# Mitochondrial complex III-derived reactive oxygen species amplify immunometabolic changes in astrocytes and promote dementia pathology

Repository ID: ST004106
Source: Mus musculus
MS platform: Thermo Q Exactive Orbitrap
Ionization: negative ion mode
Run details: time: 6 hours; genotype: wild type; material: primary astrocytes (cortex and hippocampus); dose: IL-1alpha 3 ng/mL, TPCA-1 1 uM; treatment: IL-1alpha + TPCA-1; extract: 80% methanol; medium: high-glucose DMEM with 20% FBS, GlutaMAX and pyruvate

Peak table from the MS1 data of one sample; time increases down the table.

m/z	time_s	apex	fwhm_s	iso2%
176.875	763	6.1e4	7	-
135.031	763	4.3e4	6	-
387.092	764	2.7e5	12	-
99.009	764	1.7e5	295	-
123.056	764	8.9e4	300	-
154.087	764	8.3e4	297	-
135.971	764	5.8e4	64	-
394.846	764	4.4e4	9	-
314.880	764	4.2e4	10	-
142.025	764	4.2e4	7	-
150.056	764	3.9e4	15	-
150.002	764	3.8e4	6	-
92.975	765	1.6e5	304	-
98.949	765	8.2e4	41	-
192.023	765	7.9e4	21	-
151.040	765	6.7e4	291	-
804.785	765	5.8e4	10	-
298.855	765	5.3e4	17	-
198.898	765	5.1e4	7	-
474.812	765	4.7e4	7	-
308.057	765	4.7e4	14	-
128.030	765	4.0e4	15	-
178.051	765	3.6e4	15	-
806.754	765	3.5e4	15	-
178.884	766	2.4e5	31	-
241.059	766	2.1e5	22	-
560.139	766	1.5e5	16	-
172.025	766	1.2e5	17	-
260.025	766	9.0e4	20	-
454.976	766	7.8e4	21	-
358.002	766	6.4e4	17	-
198.959	766	6.3e4	20	-
145.008	766	5.2e4	9	-
179.046	766	5.0e4	10	-
294.871	766	4.8e4	15	-
138.056	766	4.6e4	16	-
271.104	766	4.3e4	9	-
159.965	766	4.2e4	11	-
162.049	766	3.6e4	9	-
145.087	766	3.3e4	12	-
